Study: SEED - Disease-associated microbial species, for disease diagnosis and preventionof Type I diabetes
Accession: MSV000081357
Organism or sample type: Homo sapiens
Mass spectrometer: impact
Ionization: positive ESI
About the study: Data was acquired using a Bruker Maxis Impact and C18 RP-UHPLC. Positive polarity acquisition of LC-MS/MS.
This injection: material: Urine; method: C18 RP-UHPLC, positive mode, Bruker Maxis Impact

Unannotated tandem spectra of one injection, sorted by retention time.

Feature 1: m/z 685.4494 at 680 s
top (above 60% of base peak): 667.4706 / 667.8041 | high (25-60%): 668.1392 / 685.4501 | mid (5-25%): 668.4736

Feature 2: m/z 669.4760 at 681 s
top (above 60% of base peak): 667.4702 / 667.8046

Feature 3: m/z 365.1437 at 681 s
top (above 60% of base peak): 90.9782 / 158.9674 / 365.1425 | high (25-60%): 226.9561 | low (below 5%): 158.9383 / 161.0217 / 243.1028

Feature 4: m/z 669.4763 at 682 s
top (above 60% of base peak): 667.4700 / 667.8044

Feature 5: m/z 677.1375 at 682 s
top (above 60% of base peak): 677.1375 | high (25-60%): 226.9551 / 365.1412 | mid (5-25%): 129.9899 / 158.9677 / 265.9677 / 337.1136 / 338.1127 / 366.1505 / 495.2756 / 551.3353 / 607.4021 / 661.8058 / 673.7972

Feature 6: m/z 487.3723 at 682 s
top (above 60% of base peak): 487.3701 | mid (5-25%): 90.9786 / 158.9688 / 216.9272 / 226.9549 | low (below 5%): 129.9905 / 485.3550

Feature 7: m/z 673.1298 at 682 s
top (above 60% of base peak): 669.4774 | high (25-60%): 129.9907 / 158.9658 / 226.9554 / 265.9672 / 668.8079 / 669.1458 / 669.8114 / 673.1304 | mid (5-25%): 648.1250 / 648.4591 / 648.7900 / 670.1357 / 671.4671

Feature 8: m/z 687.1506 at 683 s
top (above 60% of base peak): 667.4696 / 667.8046 | high (25-60%): 668.1389 / 685.4507 / 687.1514 | mid (5-25%): 668.4745 / 668.8074

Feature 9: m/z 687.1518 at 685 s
top (above 60% of base peak): 667.4702 / 667.8046 / 687.1520 | high (25-60%): 668.1396 | mid (5-25%): 668.4733 / 668.8073 / 685.4489

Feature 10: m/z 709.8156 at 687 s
top (above 60% of base peak): 686.8171 / 687.1528 / 687.4871 | high (25-60%): 667.4714 / 667.8034 / 687.8221 | mid (5-25%): 365.1428 / 668.1414 / 668.4754 / 686.1467 / 686.4827 / 688.1539 / 707.5037 | low (below 5%): 688.4910

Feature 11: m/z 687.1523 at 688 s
top (above 60% of base peak): 687.1519 | mid (5-25%): 667.4702 / 667.8046 / 668.1397 | low (below 5%): 409.2761 / 438.2948 / 668.4742 / 668.8099 / 679.4694 / 685.4554

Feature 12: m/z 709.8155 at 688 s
top (above 60% of base peak): 686.8188 / 687.1525 / 687.4866 | high (25-60%): 687.8195 | mid (5-25%): 365.1425 / 667.4690 / 667.8035 / 668.1381 / 686.1465 / 688.1562 / 707.5095 | low (below 5%): 668.4760 / 686.4808 / 688.4867

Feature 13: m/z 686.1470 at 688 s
top (above 60% of base peak): 667.4699 / 667.8046 | high (25-60%): 668.1387 / 686.1452 | mid (5-25%): 668.4719 | low (below 5%): 226.9576 / 389.2569 / 409.2747 / 438.2995 / 467.3158 / 496.3357 / 554.3838 / 668.8069 / 679.4727

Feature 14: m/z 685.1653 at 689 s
top (above 60% of base peak): 667.4705 / 667.8050 | mid (5-25%): 226.9557 / 389.2592 / 409.2770 / 438.2975 / 467.3205 / 496.3384 / 668.1413 / 679.4725 / 681.9580 / 682.2145 / 682.4673 / 683.4308

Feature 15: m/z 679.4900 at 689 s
top (above 60% of base peak): 676.8028 / 677.1350 | high (25-60%): 365.1417 / 677.4713 / 677.8046 | mid (5-25%): 158.9686 / 226.9555 / 337.1107 / 366.1479 / 389.2597 / 409.2763 / 438.2994 / 467.3164 / 496.3436

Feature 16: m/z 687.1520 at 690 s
top (above 60% of base peak): 687.1523 | mid (5-25%): 667.4705 / 667.8054 | low (below 5%): 409.2784 / 668.1387 / 668.4736 / 668.8051 / 685.4485

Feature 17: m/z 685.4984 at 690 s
top (above 60% of base peak): 667.4695 / 667.8038 | high (25-60%): 668.1385 | mid (5-25%): 389.2585 / 409.2759 / 438.2992 / 467.3178 / 496.3377 / 505.3436 / 525.3639 / 679.4736 / 681.9670 / 682.2132 / 682.4695

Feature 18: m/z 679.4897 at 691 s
top (above 60% of base peak): 365.1432 / 676.8009 / 677.1367 / 677.4686 | high (25-60%): 337.1114 / 438.2978 / 677.8033 | mid (5-25%): 366.1475 / 409.2741 / 409.7782 / 447.3013 / 467.3198 / 496.3408 / 525.3635

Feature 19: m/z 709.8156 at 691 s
top (above 60% of base peak): 686.8176 / 687.1530 / 687.4867 | high (25-60%): 687.8217 | mid (5-25%): 688.1559 | low (below 5%): 365.1413 / 667.4719 / 667.8051 / 688.4907 / 707.5082

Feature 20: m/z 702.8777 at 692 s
top (above 60% of base peak): 226.9560 | mid (5-25%): 90.9780 / 158.9669 / 227.9588 / 294.9443 / 362.9318 / 365.1430 / 686.8190 / 687.1562 / 687.4846 | low (below 5%): 430.9199 / 677.1364 / 677.4636 / 687.8148

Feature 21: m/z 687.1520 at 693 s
top (above 60% of base peak): 687.1522 | low (below 5%): 438.2962 / 667.4725 / 667.8055

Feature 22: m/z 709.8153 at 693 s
top (above 60% of base peak): 686.8183 / 687.1525 / 687.4868 | high (25-60%): 687.8215 | mid (5-25%): 688.1564 | low (below 5%): 365.1440 / 688.4893 / 707.5012

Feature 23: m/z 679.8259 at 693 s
top (above 60% of base peak): 365.1440 / 467.3183 / 676.8012 / 677.1356 / 677.4729 | high (25-60%): 337.1099 / 380.2552 / 389.2581 / 409.2765 / 438.2978 / 447.3039 / 467.8217 / 496.3414 / 525.3627

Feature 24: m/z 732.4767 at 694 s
top (above 60% of base peak): 686.8176 / 687.1516 / 687.4884 | high (25-60%): 687.8223 / 730.5089 | mid (5-25%): 158.9674 / 226.9558 / 688.1561 / 730.1764 / 730.8441 | low (below 5%): 265.9673 / 687.3944 / 688.4840 / 729.4958

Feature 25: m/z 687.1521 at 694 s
top (above 60% of base peak): 686.8175 / 687.1521 / 687.4866 | low (below 5%): 686.1446 / 686.4778

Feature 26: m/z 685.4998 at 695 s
top (above 60% of base peak): 380.2526 / 409.2735 / 438.2975 / 447.3037 / 467.3172 / 496.3399 / 505.3464 / 563.3883 / 621.4274 / 679.4725 | high (25-60%): 389.2587 / 438.8019 / 554.3815 / 667.4675

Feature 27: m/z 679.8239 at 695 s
top (above 60% of base peak): 365.1431 / 438.2958 / 467.3175 | high (25-60%): 117.0931 / 337.1102 / 380.2535 / 409.2739 / 447.3027 / 467.8202 / 496.3391 / 505.3425 / 525.3585 / 676.8073 / 677.1328

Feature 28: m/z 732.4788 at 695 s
top (above 60% of base peak): 686.8188 / 687.1513 / 687.4868 | high (25-60%): 687.8229 | mid (5-25%): 226.9545 / 688.1578 / 730.1742 / 730.5112 / 730.8417 | low (below 5%): 158.9665 / 265.9698 / 688.4938 / 729.5035 / 729.7426

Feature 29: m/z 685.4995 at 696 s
top (above 60% of base peak): 409.2755 / 447.2993 / 467.3189 / 496.3414 / 621.4314 / 679.4744 | high (25-60%): 380.2547 / 389.2569 / 438.2976 / 438.8014 / 505.3446 / 525.3643 / 563.3896 / 680.4772

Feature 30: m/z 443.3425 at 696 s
top (above 60% of base peak): 443.3419 | mid (5-25%): 129.9890 / 389.1766 | low (below 5%): 90.9778 / 158.9667 / 179.0690 / 259.0363 / 315.0999 / 333.1099 / 441.3288

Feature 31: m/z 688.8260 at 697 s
top (above 60% of base peak): 686.8170 / 687.1514

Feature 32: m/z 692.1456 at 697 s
top (above 60% of base peak): 688.4907 | high (25-60%): 688.1559 / 688.8238 | mid (5-25%): 216.9251 / 226.9558 / 311.3010 / 667.4672 / 667.8042 / 668.1397 / 687.4849 / 687.8162 / 689.1571 / 692.1448 | low (below 5%): 309.2860

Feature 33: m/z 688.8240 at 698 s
top (above 60% of base peak): 686.8168 / 687.1514

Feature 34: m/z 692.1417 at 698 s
top (above 60% of base peak): 688.4885 | high (25-60%): 688.1550 / 688.8237 | mid (5-25%): 226.9559 / 311.3023 / 667.4692 / 667.8033 / 668.1372 / 687.4866 / 687.8185 / 689.1620 / 692.1439 | low (below 5%): 216.9282 / 309.2850

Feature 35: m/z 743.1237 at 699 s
top (above 60% of base peak): 686.8177 / 687.1531 / 687.4864 | high (25-60%): 226.9551 / 265.9682 / 687.8195 | mid (5-25%): 129.9889 / 158.9685 / 688.1535 / 740.5191 | low (below 5%): 197.9762 / 401.9425 / 430.9227 / 741.0067

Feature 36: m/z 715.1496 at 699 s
top (above 60% of base peak): 686.8172 / 687.1539 | high (25-60%): 687.4874 / 687.8179 | mid (5-25%): 158.9678 / 226.9554 / 265.9668 / 688.1562 / 688.4958 / 688.8248 / 695.2462 / 695.4940 / 696.1489 / 696.4772

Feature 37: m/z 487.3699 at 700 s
top (above 60% of base peak): 487.3690 | mid (5-25%): 90.9789 / 129.9906 / 158.9668 / 216.9275 / 226.9570 / 485.3506 | low (below 5%): 265.9648

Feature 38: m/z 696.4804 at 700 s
top (above 60% of base peak): 696.4847 | high (25-60%): 226.9549 | mid (5-25%): 216.9267 / 218.9249 / 309.2858 / 311.3017 / 312.3074 / 680.4791 / 680.7350 / 692.8148 / 693.4673 / 694.6472 | low (below 5%): 681.2382 / 693.1398

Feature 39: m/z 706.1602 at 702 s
top (above 60% of base peak): 686.8168 / 687.1517 | high (25-60%): 687.4863 | mid (5-25%): 226.9554 / 687.8210 / 688.1536 / 706.1638 | low (below 5%): 158.9669

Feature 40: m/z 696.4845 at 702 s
top (above 60% of base peak): 696.4841 | mid (5-25%): 158.9689 / 226.9567 / 309.2828 / 311.2969 / 312.3043 / 409.2737 / 680.4825 / 680.7262 / 680.8178 / 680.9711 / 681.1511 / 694.6495 | low (below 5%): 216.9256

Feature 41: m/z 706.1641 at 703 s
top (above 60% of base peak): 686.8168 / 687.1519 | high (25-60%): 687.4863 / 706.1636 | mid (5-25%): 226.9552 / 687.8210 / 688.1563 | low (below 5%): 158.9678 / 365.1432

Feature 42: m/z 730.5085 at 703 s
top (above 60% of base peak): 686.8181 / 687.1516 | high (25-60%): 687.4857 / 687.8196 / 706.1638 / 706.5009 / 706.8330 | mid (5-25%): 226.9559 / 688.1540 / 705.4942 / 705.8330 / 707.1667 / 707.5057 / 730.5037

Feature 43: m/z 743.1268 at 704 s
top (above 60% of base peak): 686.8179 / 687.1520 | high (25-60%): 226.9563 / 265.9691 / 687.4868 | mid (5-25%): 129.9910 / 158.9666 / 362.9271 / 401.9453 / 687.8206 / 688.1567 / 706.8369 / 740.5107 / 741.0070

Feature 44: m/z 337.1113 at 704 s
top (above 60% of base peak): 337.1106 | mid (5-25%): 335.1898

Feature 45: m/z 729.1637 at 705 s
top (above 60% of base peak): 686.8167 / 687.1507 / 706.1649 / 706.5005 | high (25-60%): 687.4863 / 706.8351 | mid (5-25%): 226.9573 / 687.8205 / 688.1584 / 705.4986 / 705.8315 / 707.1690 / 707.5023 | low (below 5%): 725.6053

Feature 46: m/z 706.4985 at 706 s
top (above 60% of base peak): 686.8171 / 687.1517 / 706.4995 | high (25-60%): 687.4861 | mid (5-25%): 226.9547 / 687.8204 / 688.1529 | low (below 5%): 158.9661 / 365.1443 / 688.4880

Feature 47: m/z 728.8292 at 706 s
top (above 60% of base peak): 686.8179 / 706.1639 / 706.4988 / 706.8343 | high (25-60%): 687.1510 / 687.4844 / 707.1679 | mid (5-25%): 226.9549 / 687.8240 / 688.1529 / 705.4954 / 705.8309 / 707.5001 | low (below 5%): 725.6080

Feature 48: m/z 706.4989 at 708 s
top (above 60% of base peak): 706.4999 | high (25-60%): 686.8170 / 687.1519 | mid (5-25%): 226.9561 / 687.4869 / 687.8201 | low (below 5%): 90.9788 / 158.9672 / 362.9322 / 365.1424 / 688.1541 / 688.4931

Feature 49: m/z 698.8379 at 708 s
top (above 60% of base peak): 226.9561 / 696.1495 / 696.4823 / 696.8152 | high (25-60%): 695.2414 / 695.4957 / 697.1537 | mid (5-25%): 158.9673 / 362.9316 / 467.3185 / 695.7443 / 695.9962 / 696.7239 / 696.9754

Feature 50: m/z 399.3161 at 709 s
top (above 60% of base peak): 399.3164 | mid (5-25%): 129.9890 | low (below 5%): 90.9767 / 397.3019

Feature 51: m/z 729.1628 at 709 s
top (above 60% of base peak): 706.1644 / 706.4988 / 706.8340 | high (25-60%): 707.1684 | mid (5-25%): 686.8159 / 687.1523 / 687.4837 / 707.5013 | low (below 5%): 226.9553 / 687.8199 / 705.4925 / 705.8267 / 706.7526 / 707.8368

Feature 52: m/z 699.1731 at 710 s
top (above 60% of base peak): 226.9556 / 696.4811 | high (25-60%): 696.1485 / 696.8214 | mid (5-25%): 158.9662 / 362.9315 / 438.2949 / 496.3404 / 695.4980 / 695.7424 / 695.9988 / 696.7230 / 696.9788 / 697.1548

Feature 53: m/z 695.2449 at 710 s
top (above 60% of base peak): 226.9554 / 309.2858 / 311.2991 / 695.2416 | high (25-60%): 158.9657 / 216.9259 / 409.2711 / 438.2939 | mid (5-25%): 310.2885 / 389.2606 / 447.2995 / 467.3175 / 525.3610 / 680.7283

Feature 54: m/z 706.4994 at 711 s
top (above 60% of base peak): 706.4994 | mid (5-25%): 686.8173 / 687.1510 | low (below 5%): 158.9670 / 226.9563 / 365.1427 / 438.2959 / 467.3185 / 496.3410 / 687.4875 / 687.8211 / 688.1561

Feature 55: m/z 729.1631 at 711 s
top (above 60% of base peak): 706.1648 / 706.4994 / 706.8341 | high (25-60%): 707.1672 | mid (5-25%): 686.8184 / 707.5046 / 707.8347 | low (below 5%): 687.1495 / 687.4853

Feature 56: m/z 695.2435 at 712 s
top (above 60% of base peak): 226.9553 / 695.2427 | high (25-60%): 216.9280 / 309.2863 / 311.3010 / 409.2755 / 438.2944 / 467.3201 / 496.3382 | mid (5-25%): 158.9658 / 380.2550 / 447.3038 / 467.8151 / 496.8450

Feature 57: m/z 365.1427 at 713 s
top (above 60% of base peak): 90.9778 / 158.9670 / 365.1425 | mid (5-25%): 226.9563 | low (below 5%): 161.0184 / 243.1041

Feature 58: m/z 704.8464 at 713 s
top (above 60% of base peak): 226.9560 | high (25-60%): 686.8175 / 687.1506 | mid (5-25%): 90.9780 / 158.9670 / 362.9337 / 365.1422 / 380.2528 / 409.2767 / 438.2976 / 447.2989 / 467.3195 / 496.3404 / 687.4879

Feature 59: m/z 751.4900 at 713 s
top (above 60% of base peak): 706.1646 / 706.5007 / 706.8338 | high (25-60%): 707.1684 | mid (5-25%): 226.9556 / 707.5047 / 749.5206 / 749.8553 | low (below 5%): 158.9670 / 707.8364 / 725.1669 / 730.1651 / 749.1829 / 749.9441

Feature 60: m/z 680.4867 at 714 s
top (above 60% of base peak): 365.1426 | high (25-60%): 337.1098 / 366.1465 / 680.4824 | mid (5-25%): 135.0056 / 158.9666 / 226.9572 / 270.9822 / 338.1144 / 367.1474 / 409.2772 / 467.3151 / 496.3349 / 677.4910

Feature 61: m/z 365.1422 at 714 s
top (above 60% of base peak): 90.9783 / 158.9670 / 365.1414 | high (25-60%): 226.9555 | mid (5-25%): 161.0211 | low (below 5%): 105.0339 / 129.9904 / 243.1011

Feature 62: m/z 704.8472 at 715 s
top (above 60% of base peak): 226.9555 | mid (5-25%): 158.9667 / 362.9326 / 365.1416 / 409.2726 / 438.2979 / 447.2995 / 467.3174 / 496.3405 / 621.4307 / 679.4716 / 686.8188 / 687.1503 / 687.4853

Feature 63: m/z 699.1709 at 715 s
top (above 60% of base peak): 226.9550 | high (25-60%): 438.2938 | mid (5-25%): 158.9670 / 362.9325 / 380.2531 / 389.2597 / 409.2780 / 447.3008 / 467.3187 / 496.3366 / 525.3617 / 695.4911 / 695.7438 / 696.4829

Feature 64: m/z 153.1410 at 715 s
top (above 60% of base peak): 153.1415 | mid (5-25%): 96.0819 / 111.0912 / 125.1109 | low (below 5%): 98.0854

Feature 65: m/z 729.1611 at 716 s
top (above 60% of base peak): 706.1641 / 706.4988 / 706.8336 | high (25-60%): 707.1687 | mid (5-25%): 707.5014 | low (below 5%): 707.8376

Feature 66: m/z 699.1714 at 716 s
top (above 60% of base peak): 226.9548 | high (25-60%): 438.2986 | mid (5-25%): 158.9670 / 362.9332 / 380.2534 / 389.2591 / 409.2744 / 438.8000 / 447.3023 / 467.3194 / 496.3412 / 525.3601 / 554.3804 / 695.7401

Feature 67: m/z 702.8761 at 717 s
top (above 60% of base peak): 226.9554 | high (25-60%): 467.3166 | mid (5-25%): 158.9676 / 362.9334 / 380.2528 / 389.2568 / 409.2767 / 438.2953 / 438.7977 / 447.3026 / 467.8172 / 496.3408 / 496.8391 / 554.3847

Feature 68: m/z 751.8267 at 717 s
top (above 60% of base peak): 706.1649 / 706.4975 | high (25-60%): 706.8354 / 707.1675 | mid (5-25%): 707.5039 / 749.5207 / 749.8572 / 750.1929 | low (below 5%): 226.9549 / 706.6608 / 707.8326 / 725.8392 / 726.1840

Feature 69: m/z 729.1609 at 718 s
top (above 60% of base peak): 706.1639 / 706.4984 / 706.8330 | high (25-60%): 707.1664 | mid (5-25%): 707.5009 | low (below 5%): 707.8370 / 725.8425

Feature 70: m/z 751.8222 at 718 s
top (above 60% of base peak): 706.1630 / 706.4989 / 706.8330 | high (25-60%): 707.1675 | mid (5-25%): 226.9547 / 707.5045 / 707.8370 / 749.5195 / 749.8524 / 750.1855 | low (below 5%): 158.9683 / 708.1763 / 725.5184 / 725.8515

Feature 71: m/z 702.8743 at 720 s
top (above 60% of base peak): 226.9548 | high (25-60%): 467.3170 | mid (5-25%): 158.9669 / 362.9333 / 380.2524 / 389.2542 / 409.2753 / 438.2960 / 438.7936 / 447.3011 / 467.8195 / 496.3383 / 496.8415 / 525.3618

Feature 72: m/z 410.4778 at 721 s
top (above 60% of base peak): 410.4785 | low (below 5%): 186.2261

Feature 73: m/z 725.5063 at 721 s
top (above 60% of base peak): 706.1642 / 706.4979 / 706.8331 | high (25-60%): 707.1672 | mid (5-25%): 707.5017 / 725.5100

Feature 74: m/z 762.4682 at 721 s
top (above 60% of base peak): 226.9553 / 706.1635 / 706.4974 / 706.8310 | high (25-60%): 707.1657 | mid (5-25%): 158.9665 / 216.9284 / 218.9219 / 265.9673 / 352.9059 / 362.9329 / 420.8895 / 707.4988 / 707.8396

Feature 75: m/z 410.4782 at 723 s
top (above 60% of base peak): 410.4789

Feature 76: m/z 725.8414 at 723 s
top (above 60% of base peak): 706.1627 / 706.4973 / 706.8316 | high (25-60%): 707.1653 | mid (5-25%): 707.5005 / 725.8447 | low (below 5%): 707.8335

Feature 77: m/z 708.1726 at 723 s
top (above 60% of base peak): 706.1619 / 706.4966

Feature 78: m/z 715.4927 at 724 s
top (above 60% of base peak): 715.4977 | high (25-60%): 226.9556 | mid (5-25%): 158.9663 / 243.9456 / 265.9673 / 695.2446 / 695.4913 / 695.7357 / 711.8274 / 712.1561 / 712.4899 / 713.1617 / 713.4953 | low (below 5%): 330.8999

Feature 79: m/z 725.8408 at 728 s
top (above 60% of base peak): 706.1619 / 706.4960 | high (25-60%): 706.8309 / 725.8433 | mid (5-25%): 707.1666 / 707.5012 | low (below 5%): 707.8388

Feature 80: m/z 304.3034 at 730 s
top (above 60% of base peak): 304.3050 | mid (5-25%): 80.0499 | low (below 5%): 91.0557 / 212.2410

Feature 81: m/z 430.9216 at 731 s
top (above 60% of base peak): 90.9783 / 158.9668 | high (25-60%): 226.9553

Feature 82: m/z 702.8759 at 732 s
top (above 60% of base peak): 226.9559 | high (25-60%): 660.7870 / 678.3990 / 678.5991 / 687.0039 / 687.2027 / 687.4041 / 687.6050 | mid (5-25%): 158.9673 / 660.5869 / 660.9857 / 678.2008 / 678.7991 / 687.8052

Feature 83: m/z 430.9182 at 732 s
top (above 60% of base peak): 90.9774 / 158.9658 / 226.9546 | low (below 5%): 159.9709

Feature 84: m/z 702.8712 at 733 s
top (above 60% of base peak): 226.9542 | high (25-60%): 158.9664 | mid (5-25%): 90.9781 / 288.9281 / 294.9398 / 362.9309 / 660.7856 / 678.3976 / 678.5921 / 687.0032 / 687.2010 / 687.3994 / 687.6004 / 701.2427
